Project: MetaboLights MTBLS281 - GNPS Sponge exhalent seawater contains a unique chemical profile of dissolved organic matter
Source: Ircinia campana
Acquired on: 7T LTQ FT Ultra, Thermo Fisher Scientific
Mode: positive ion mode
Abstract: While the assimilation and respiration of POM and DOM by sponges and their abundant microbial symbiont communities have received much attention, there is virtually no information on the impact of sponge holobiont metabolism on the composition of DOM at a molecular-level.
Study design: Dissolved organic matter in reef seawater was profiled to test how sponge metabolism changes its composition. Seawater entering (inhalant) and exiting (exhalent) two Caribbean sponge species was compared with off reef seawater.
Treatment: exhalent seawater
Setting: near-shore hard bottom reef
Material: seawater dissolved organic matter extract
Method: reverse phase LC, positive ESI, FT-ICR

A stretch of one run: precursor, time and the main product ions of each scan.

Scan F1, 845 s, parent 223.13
95.0119  27 / 108.8574  28 / 118.9883  32 / 123.1134  24 / 134.9087  30 / 136.9816  132 / 145.0703  46 / 146.9344  26 / 148.1111  25 / 149.0541  65 / 163.0422  203 / 164.9945  47 / 177.0030  271 / 179.0587  32 / 181.0603  33 / 181.9133  24 / 187.0580  78 / 193.1357  28 / 195.1975  73 / 203.8860  49 / 205.0882  1000 / 206.0011  35

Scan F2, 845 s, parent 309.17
163.2056  22 / 181.1368  23 / 209.0223  47 / 219.0943  28 / 221.0670  29 / 231.0330  53 / 233.1702  29 / 245.0704  29 / 247.0421  34 / 249.1308  84 / 261.2383  40 / 263.1708  181 / 264.1283  48 / 265.0263  39 / 267.0872  46 / 273.0943  105 / 277.2620  22 / 279.2259  22 / 281.1485  73 / 290.2282  74 / 291.0666  1000 / 292.0544  64

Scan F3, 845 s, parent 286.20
189.1040  33 / 200.2044  24 / 212.9713  38 / 214.1383  65 / 218.1749  27 / 226.0721  283 / 227.1568  40 / 228.0786  30 / 236.2250  31 / 240.1530  140 / 241.0797  256 / 242.1339  87 / 243.1395  55 / 244.1350  37 / 245.0589  30 / 250.2005  59 / 251.1149  74 / 258.2809  91 / 267.1086  24 / 268.1107  1000 / 269.0157  355 / 271.2115  24

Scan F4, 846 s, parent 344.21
130.0346  16 / 147.9732  71 / 161.0925  13 / 179.0768  14 / 181.9232  11 / 200.0929  10 / 212.1014  19 / 212.9111  12 / 218.0495  33 / 281.1601  13 / 284.1743  1000 / 298.1803  209 / 299.0956  32 / 300.0199  17 / 308.0716  15 / 325.1209  16 / 326.0845  119 / 327.0526  35

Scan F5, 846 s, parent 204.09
84.0859  18 / 124.1523  10 / 125.9354  517 / 126.9398  20 / 138.0273  100 / 143.8609  76 / 144.9908  13 / 147.0079  63 / 148.0233  22 / 158.0331  44 / 158.9080  12 / 159.9414  21 / 161.0164  18 / 162.0123  43 / 167.9713  323 / 172.0345  15 / 176.1067  299 / 177.1767  17 / 186.0173  1000 / 187.1369  44 / 188.9363  20

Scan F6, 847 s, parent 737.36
371.2731  117 / 389.1444  215 / 433.3605  59 / 443.3310  47 / 495.1570  46 / 499.3131  119 / 503.2924  85 / 517.2148  269 / 561.3654  95 / 591.2923  524 / 595.8309  43 / 605.2166  140 / 609.4053  1000 / 649.4077  183 / 661.2728  47 / 681.1972  50 / 693.4570  84 / 701.0817  259 / 701.9475  61 / 714.3268  40 / 719.1851  855 / 720.3385  191

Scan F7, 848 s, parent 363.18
221.1360  29 / 230.1375  70 / 235.2233  31 / 247.0477  38 / 257.1185  30 / 258.9596  47 / 265.0115  54 / 271.0752  36 / 281.0916  34 / 283.1180  52 / 285.2862  28 / 299.1339  99 / 301.0806  66 / 303.1113  42 / 317.0779  227 / 318.0990  66 / 319.2306  34 / 327.1454  235 / 331.0898  25 / 344.1599  82 / 345.0726  1000 / 345.9905  105

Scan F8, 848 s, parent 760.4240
261.1135  148 / 305.0361  157 / 349.2935  136 / 393.0813  291 / 521.3328  302 / 564.9219  94 / 653.0583  103 / 670.3636  77 / 679.3003  128 / 697.2520  992 / 698.0614  111 / 699.3267  84 / 715.1533  70 / 716.1573  230 / 716.7994  193 / 723.0913  75 / 724.1936  440 / 728.9048  71 / 733.8961  85 / 735.9265  71 / 742.3246  1000 / 743.0871  212

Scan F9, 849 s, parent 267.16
139.0068  29 / 181.1694  32 / 183.1315  61 / 187.1503  43 / 189.0467  53 / 191.0596  49 / 193.1002  32 / 203.2196  41 / 205.1331  33 / 207.1013  74 / 209.1608  111 / 211.2014  41 / 217.1780  36 / 219.1379  56 / 221.0420  156 / 222.0770  36 / 223.0020  49 / 224.8764  64 / 231.1659  125 / 239.0373  108 / 249.0020  1000 / 249.9278  60

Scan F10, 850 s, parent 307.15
160.9515  24 / 189.2217  30 / 193.1009  27 / 203.1907  25 / 207.1647  26 / 219.1174  36 / 225.1841  31 / 233.0043  31 / 243.1348  80 / 245.2306  60 / 247.1686  59 / 249.1264  27 / 251.1203  22 / 261.0137  167 / 262.1168  40 / 263.1833  81 / 265.1576  21 / 271.0363  216 / 279.1241  50 / 288.0947  66 / 289.0803  1000 / 290.0570  80

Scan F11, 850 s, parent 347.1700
174.1136  106 / 201.1077  182 / 214.1752  134 / 217.1322  30 / 219.1022  26 / 235.0695  23 / 241.0753  24 / 245.1612  24 / 249.1178  30 / 265.1699  22 / 269.0509  23 / 283.1015  39 / 285.2704  45 / 287.1292  91 / 293.0779  44 / 301.0580  201 / 302.1534  24 / 303.2433  84 / 311.0818  195 / 319.1427  48 / 329.1369  1000 / 330.1119  101

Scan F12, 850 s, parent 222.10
87.9234  145 / 113.0030  31 / 115.9619  137 / 129.9003  207 / 134.9993  35 / 143.9789  32 / 147.9839  755 / 158.0730  30 / 162.0039  134 / 163.1069  67 / 164.0917  36 / 166.0329  37 / 171.9814  38 / 176.1247  116 / 177.9985  93 / 179.1581  32 / 180.0364  170 / 190.1146  43 / 193.0087  50 / 194.1534  93 / 203.0172  144 / 204.0587  1000
